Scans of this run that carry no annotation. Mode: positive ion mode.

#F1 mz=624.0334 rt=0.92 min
WEAK (below 10%): m/z 393.970 455.988 477.986 541.006 558.017
STRONG (above 10% of base peak): m/z 540.005 622.029

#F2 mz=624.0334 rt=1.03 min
WEAK (below 10%): m/z 393.969 455.985 475.995 477.988 558.013
STRONG (above 10% of base peak): m/z 540.006 622.029

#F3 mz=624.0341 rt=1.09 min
WEAK (below 10%): m/z 331.953 393.968 455.986 477.987 558.017
STRONG (above 10% of base peak): m/z 540.004 622.029

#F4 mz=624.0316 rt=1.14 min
WEAK (below 10%): m/z 393.969 455.987 475.993 477.990 558.015 624.035
STRONG (above 10% of base peak): m/z 540.005 622.028

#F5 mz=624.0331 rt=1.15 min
WEAK (below 10%): m/z 393.970 413.973 415.968 455.986 475.993 477.988 541.010 558.016
STRONG (above 10% of base peak): m/z 540.005 622.029

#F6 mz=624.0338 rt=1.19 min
WEAK (below 10%): m/z 393.969 415.971 455.987 475.993 477.989 558.015
STRONG (above 10% of base peak): m/z 540.004 622.029

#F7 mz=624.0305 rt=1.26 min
WEAK (below 10%): m/z 475.992 477.989 558.016
STRONG (above 10% of base peak): m/z 540.004 622.029

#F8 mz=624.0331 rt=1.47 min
WEAK (below 10%): m/z 393.969 413.980 415.971 455.988 475.990 477.988 558.016
STRONG (above 10% of base peak): m/z 540.005 622.029

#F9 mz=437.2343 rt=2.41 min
STRONG (above 10% of base peak): m/z 435.218 437.234

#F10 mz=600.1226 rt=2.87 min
WEAK (below 10%): m/z 361.020 362.021 487.052 488.064 523.075
STRONG (above 10% of base peak): m/z 287.055 288.060 324.999 343.012 379.032

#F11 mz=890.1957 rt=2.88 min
WEAK (below 10%): m/z 219.015 285.027 289.060 325.002 343.012 361.023 379.032 487.053 611.051 620.102
STRONG (above 10% of base peak): m/z 287.055 288.057 619.097

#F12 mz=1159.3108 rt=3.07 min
WEAK (below 10%): m/z 272.061 303.074 595.168
STRONG (above 10% of base peak): m/z 271.059 301.070 302.073

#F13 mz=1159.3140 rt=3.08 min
WEAK (below 10%): m/z 272.062 565.155 595.162
STRONG (above 10% of base peak): m/z 271.059 301.070 302.073

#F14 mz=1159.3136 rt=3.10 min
WEAK (below 10%): m/z 565.156 595.164
STRONG (above 10% of base peak): m/z 271.059 272.063 301.070 302.072

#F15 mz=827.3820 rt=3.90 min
WEAK (below 10%): m/z 120.081 129.052 135.114 137.072 146.058 222.160 225.097 255.108 268.115 282.112 293.129 311.194 312.206 355.127 365.108 389.162 403.186 407.172 422.168 425.183 426.184 446.203 489.176 493.266 515.197 533.205 535.218 566.285 566.787 569.229 587.234
STRONG (above 10% of base peak): m/z 250.154 251.158 310.190 338.186 356.194

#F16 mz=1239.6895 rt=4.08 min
STRONG (above 10% of base peak): m/z 107.085 109.101 119.085 121.101 129.054 131.084 133.101 135.116 139.075 145.100 147.116 157.100 159.116 161.095 161.131 173.132 177.127 183.116 185.132 187.146 199.147 201.163 203.179 205.121 225.075 225.163 243.085 253.194 271.204 281.189 297.183 299.199 409.235 427.247 445.258 446.260

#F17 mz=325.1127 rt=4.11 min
WEAK (below 10%): m/z 109.026 117.034 137.057 149.058 247.057
STRONG (above 10% of base peak): m/z 97.027 127.039 145.028 145.049 146.031 177.054 178.057

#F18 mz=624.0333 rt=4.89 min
WEAK (below 10%): m/z 331.951 393.971 475.988 477.989 558.017
STRONG (above 10% of base peak): m/z 540.004 622.029

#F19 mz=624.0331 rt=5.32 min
WEAK (below 10%): m/z 393.969 455.987 475.995 477.988 558.016
STRONG (above 10% of base peak): m/z 540.007 622.029

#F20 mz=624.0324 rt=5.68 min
WEAK (below 10%): m/z 331.951 393.968 455.982 475.993 477.986 558.016
STRONG (above 10% of base peak): m/z 540.004 622.029

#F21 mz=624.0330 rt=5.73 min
WEAK (below 10%): m/z 331.954 393.967 455.992 477.987 541.007 558.015 624.031
STRONG (above 10% of base peak): m/z 540.003 622.029

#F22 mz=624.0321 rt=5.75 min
WEAK (below 10%): m/z 351.960 393.967 413.970 455.987 477.989 541.014 558.015 624.036
STRONG (above 10% of base peak): m/z 540.006 622.029

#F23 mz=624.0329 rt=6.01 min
WEAK (below 10%): m/z 331.953 353.954 393.971 413.977 455.986 475.990 477.989 558.015 624.033
STRONG (above 10% of base peak): m/z 540.004 622.029

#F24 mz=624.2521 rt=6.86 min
WEAK (below 10%): m/z 204.972 269.935 290.926 331.952 333.944 351.960 393.970 413.981 415.964 455.985 457.975 475.988 477.989 478.990 541.000 558.016 605.237 606.238 624.256
STRONG (above 10% of base peak): m/z 540.006 622.029

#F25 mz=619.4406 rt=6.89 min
STRONG (above 10% of base peak): m/z 125.991 331.953 393.971 413.979 415.970 455.985 475.994 477.989 540.006 558.013 619.440

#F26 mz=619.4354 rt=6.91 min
STRONG (above 10% of base peak): m/z 331.956 349.960 351.960 393.967 413.977 415.972 455.986 475.990 477.989 540.004 558.015 619.442

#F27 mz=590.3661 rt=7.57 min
WEAK (below 10%): m/z 446.205 447.210 459.221 473.234 492.245 530.348 531.347 564.230 565.277 590.366
STRONG (above 10% of base peak): m/z 460.224 461.236 505.223 533.254 534.255

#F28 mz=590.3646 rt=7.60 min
WEAK (below 10%): m/z 447.215 459.216 460.225 461.231 492.246 505.223 564.235 565.277 575.263
STRONG (above 10% of base peak): m/z 533.254 534.255

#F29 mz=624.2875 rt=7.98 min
WEAK (below 10%): m/z 331.955 393.969 413.976 475.996 477.987 535.265 546.263 558.014 563.262 564.269 573.250 605.273
STRONG (above 10% of base peak): m/z 540.005 545.251 622.028 624.290

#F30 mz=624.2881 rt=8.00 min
WEAK (below 10%): m/z 393.968 455.983 459.216 475.995 477.987 503.239 513.227 535.271 536.266 541.005 547.265 558.014 564.273 574.252 575.256 591.260
STRONG (above 10% of base peak): m/z 540.005 545.253 546.255 573.247 605.275 606.278 622.029 624.286

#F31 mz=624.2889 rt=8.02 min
WEAK (below 10%): m/z 331.954 393.970 459.218 475.210 475.995 477.990 486.203 503.247 517.224 535.267 547.257 558.011 564.267 574.252 591.265
STRONG (above 10% of base peak): m/z 540.005 545.255 546.259 573.249 605.274 606.276 622.028 624.286

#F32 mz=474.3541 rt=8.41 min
WEAK (below 10%): m/z 472.334
STRONG (above 10% of base peak): m/z 362.231 474.354

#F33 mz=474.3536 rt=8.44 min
WEAK (below 10%): m/z 362.193 363.232 471.357 472.332
STRONG (above 10% of base peak): m/z 361.195 362.228 474.355

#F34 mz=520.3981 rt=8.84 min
WEAK (below 10%): m/z 163.110 190.121 208.130 209.115 237.111 260.128 279.139 297.153 362.271 409.278
STRONG (above 10% of base peak): m/z 149.095 191.106 232.132 250.143 251.146 278.138 296.147 408.273 520.398

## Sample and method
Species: Capsicum annuum
Instrument: maXis
Preparation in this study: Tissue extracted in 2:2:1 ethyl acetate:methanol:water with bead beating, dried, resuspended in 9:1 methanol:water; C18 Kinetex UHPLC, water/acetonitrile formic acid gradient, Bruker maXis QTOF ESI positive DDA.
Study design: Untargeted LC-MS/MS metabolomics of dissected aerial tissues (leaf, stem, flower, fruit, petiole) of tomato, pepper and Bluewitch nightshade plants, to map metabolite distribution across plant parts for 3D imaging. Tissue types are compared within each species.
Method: maXis QTOF, C18, positive mode
Material: green leaf
Dataset: 3D Nightshade MaXis
